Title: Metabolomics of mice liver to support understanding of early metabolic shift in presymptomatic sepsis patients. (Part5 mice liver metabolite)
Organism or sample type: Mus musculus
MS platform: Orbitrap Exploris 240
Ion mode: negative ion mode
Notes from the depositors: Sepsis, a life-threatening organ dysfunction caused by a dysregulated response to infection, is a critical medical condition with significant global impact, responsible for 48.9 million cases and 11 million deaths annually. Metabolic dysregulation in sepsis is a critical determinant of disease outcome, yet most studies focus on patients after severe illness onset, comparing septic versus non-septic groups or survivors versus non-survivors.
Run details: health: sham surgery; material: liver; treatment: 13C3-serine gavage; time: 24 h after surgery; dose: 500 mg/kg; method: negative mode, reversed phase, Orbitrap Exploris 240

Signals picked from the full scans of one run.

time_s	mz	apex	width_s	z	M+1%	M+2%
524	601.762	6.3e4	13	-	-	-
524	406.847	6.1e4	22	-	-	-
524	207.931	4.6e4	62	-	-	-
524	223.902	1.1e5	7	-	-	-
524	602.793	9.9e4	60	-	-	-
524	125.899	7.3e4	37	-	-	-
524	393.894	4.9e4	7	-	-	-
524	672.780	4.9e4	14	-	-	-
525	238.937	1.0e5	50	-	-	-
525	103.920	4.5e4	61	-	-	-
526	526.851	5.6e4	53	-	-	-
526	536.805	5.2e4	46	-	-	-
526	151.884	6.7e4	70	-	-	-
526	250.884	4.5e4	115	-	-	-
527	388.156	1.0e5	3	-	-	-
527	101.981	6.4e4	13	-	-	-
527	544.204	6.4e4	5	-	-	-
527	755.182	6.1e4	4	-	-	-
527	141.936	5.9e4	4	-	-	-
527	421.227	3.1e5	5	1	27	-
527	157.931	1.3e5	7	-	-	-
527	390.907	1.2e5	7	-	-	-
527	376.891	1.2e5	8	-	-	-
527	647.132	9.6e4	3	-	-	-
527	561.174	8.1e4	5	-	-	-
527	102.934	8.0e4	11	-	-	-
527	557.198	7.9e4	3	-	-	-
527	217.952	7.8e4	9	-	-	-
527	839.140	6.4e4	3	-	-	-
527	611.155	6.1e4	4	-	-	-
527	104.929	4.8e4	22	-	-	-
527	444.879	4.5e4	7	-	-	-
527	554.195	4.3e4	3	-	-	-
528	693.211	3.4e5	5	1	29	36
528	579.218	3.3e5	5	1	43	-
528	541.264	3.3e5	3	-	-	-
528	913.586	2.4e5	3	1	50	-
528	410.299	2.2e5	3	-	-	-
528	456.304	2.1e5	3	-	-	-
528	527.275	2.0e5	5	-	-	-
528	539.172	1.9e5	5	-	-	-
528	624.215	1.9e5	5	-	-	-
528	496.284	1.8e5	3	-	-	-
528	725.149	1.7e5	5	1	39	34
528	565.239	1.7e5	4	1	32	-
528	609.251	1.6e5	5	1	37	-
528	543.257	1.6e5	3	-	-	-
528	265.148	1.4e5	5	-	-	-
528	715.201	1.4e5	5	1	43	-
528	469.264	1.3e5	4	-	-	-
528	598.240	1.3e5	3	-	-	-
528	560.182	1.3e5	4	-	-	-
528	118.993	1.3e5	10	-	-	-
528	570.210	1.2e5	5	-	-	-
528	647.206	1.1e5	5	1	46	-
528	494.228	1.1e5	3	-	-	-
528	203.087	1.0e5	5	-	-	-
528	442.166	9.3e4	5	-	-	-
528	574.144	9.3e4	3	-	-	-
528	793.135	9.2e4	5	-	-	-
528	555.239	8.9e4	3	-	-	-
528	555.196	8.5e4	3	-	-	-
528	709.465	8.0e4	3	-	-	-
528	683.255	7.9e4	5	-	-	-
528	455.313	7.8e4	3	-	-	-
528	293.178	7.3e4	4	-	-	-
528	551.197	7.1e4	3	-	-	-
528	574.224	6.8e4	3	-	-	-
528	695.138	6.1e4	3	-	-	-
528	530.205	6.1e4	3	-	-	-
528	353.200	5.8e4	4	-	-	-
528	803.090	5.7e4	3	-	-	-
528	84.991	5.7e4	7	-	-	-
528	501.275	5.2e4	3	-	-	-
528	159.887	5.1e4	7	-	-	-
528	509.236	5.0e4	4	-	-	-
529	312.172	3.2e5	5	-	-	-
529	559.237	2.9e5	5	1	32	47
529	615.268	2.1e5	5	1	26	-
529	403.953	1.8e5	7	1	28	-
529	703.166	1.5e5	5	1	56	32
529	110.976	1.4e5	4	-	-	-
529	501.202	1.3e5	3	-	-	-
529	761.199	1.3e5	5	-	-	-
529	692.204	9.6e4	5	-	-	-
529	677.238	8.3e4	5	-	-	-
529	569.306	7.9e4	3	-	-	-
529	687.193	7.7e4	4	-	-	-
529	203.074	6.4e4	3	-	-	-
529	503.199	6.4e4	3	-	-	-
529	572.147	5.9e4	4	-	-	-
529	553.877	5.4e4	7	-	-	-
529	186.934	4.9e4	22	-	-	-
529	248.922	4.7e4	13	-	-	-
529	190.922	4.4e4	3	-	-	-
529	559.176	1.8e5	5	-	-	-
529	620.223	1.1e5	5	1	52	-
529	615.195	9.6e4	4	-	-	-
529	92.920	8.8e4	29	-	-	-
529	745.227	6.8e4	4	-	-	-
529	185.947	6.2e4	9	-	-	-
529	152.978	6.1e4	7	-	-	-
529	655.166	5.7e4	3	-	-	-
529	186.114	5.4e4	5	-	-	-
530	569.206	1.6e5	6	-	-	-
530	455.188	1.3e5	3	-	-	-
530	255.929	1.3e5	7	-	-	-
530	393.250	9.7e4	3	-	-	-
530	300.920	8.7e4	8	-	-	-
530	445.149	8.6e4	3	-	-	-
530	573.218	7.6e4	5	-	-	-
531	446.162	1.8e5	3	-	-	-
531	436.132	1.3e5	3	-	-	-
531	394.152	1.0e5	3	-	-	-
531	377.162	1.0e5	4	-	-	-
531	412.192	9.2e4	8	-	-	-
531	472.109	6.6e4	3	-	-	-
531	171.947	4.9e4	13	-	-	-
531	297.925	4.9e4	136	-	-	-
531	133.906	1.1e5	3	-	-	-
532	624.707	4.6e4	20	-	-	-
535	223.899	7.9e4	7	-	-	-
535	190.934	6.1e4	12	-	-	-
535	289.895	4.4e4	47	-	-	-
536	134.895	3.3e5	3	-	-	-
536	529.803	3.3e5	3	-	-	-
536	212.911	2.9e5	3	-	-	-
536	145.924	2.7e5	4	-	-	-
536	183.856	2.5e5	3	-	-	-
536	130.937	2.4e5	3	-	-	-
536	186.904	2.2e5	3	-	-	-
536	241.914	1.6e5	5	-	-	-
536	163.897	1.6e5	3	-	-	-
536	219.951	1.4e5	14	-	-	-
536	544.997	1.3e5	3	-	-	-
536	121.904	1.3e5	3	-	-	-
536	132.923	1.2e5	4	-	-	-
536	83.931	1.2e5	5	-	-	-
536	223.901	1.1e5	10	-	-	-
536	147.947	1.1e5	3	-	-	-
536	127.942	1.0e5	3	-	-	-
536	184.856	1.0e5	6	-	-	-
536	515.823	9.3e4	4	-	-	-
536	600.007	8.6e4	3	-	-	-
536	530.024	8.4e4	3	-	-	-
536	527.808	7.4e4	5	-	-	-
536	165.895	6.6e4	4	-	-	-
536	385.163	5.9e4	14	-	-	-
536	120.908	4.5e4	4	-	-	-
537	187.861	1.1e5	30	-	-	-
537	525.087	9.4e4	6	-	-	-
537	546.995	4.7e4	3	-	-	-
537	583.119	4.6e4	4	-	-	-
537	379.156	3.0e5	6	1	22	-
537	447.144	1.4e5	6	-	-	-
537	457.099	1.3e5	5	-	-	-
537	396.146	1.0e5	7	-	-	-
537	593.074	8.1e4	5	-	-	-
537	283.856	4.5e4	11	-	-	-
537	515.131	4.3e4	9	-	-	-
538	661.062	6.0e4	10	-	-	-
538	327.831	5.4e4	32	-	-	-
538	505.801	4.7e4	12	-	-	-
541	102.934	7.9e4	5	-	-	-
543	408.101	2.0e5	3	-	-	-
543	421.078	5.1e4	3	-	-	-
543	482.138	1.3e5	5	-	-	-
543	418.130	1.3e5	4	-	-	-
543	398.072	1.0e5	4	-	-	-
543	421.188	7.2e4	3	-	-	-
543	410.098	6.0e4	3	-	-	-
543	438.178	5.9e4	3	-	-	-
543	431.107	5.4e4	3	-	-	-
543	400.069	5.4e4	3	-	-	-
543	384.874	4.4e4	6	-	-	-
544	102.933	6.6e4	3	-	-	-
544	492.167	5.5e4	3	-	-	-
544	489.175	5.0e4	3	-	-	-
545	459.139	2.4e5	4	1	29	-
545	514.148	1.3e5	4	-	-	-
545	383.221	7.2e4	3	-	-	-
545	593.100	7.0e4	3	-	-	-
545	738.021	6.3e4	3	-	-	-
545	417.208	6.2e4	5	-	-	-
545	480.140	5.3e4	3	-	-	-
545	393.894	5.3e4	85	-	-	-
545	495.115	2.6e5	4	1	21	40
545	550.125	6.0e4	4	-	-	-
545	455.188	5.6e4	10	-	-	-
545	444.166	5.2e4	5	-	-	-
545	508.135	5.1e4	3	-	-	-
547	219.951	7.1e4	5	-	-	-
548	443.332	1.7e5	4	-	-	-
548	522.193	6.2e4	4	-	-	-
549	532.221	1.0e5	3	-	-	-
549	542.249	7.3e4	3	-	-	-
549	278.890	5.5e4	20	-	-	-
549	293.179	7.6e4	12	-	-	-
550	557.202	1.3e5	4	-	-	-
550	567.157	5.9e4	3	-	-	-
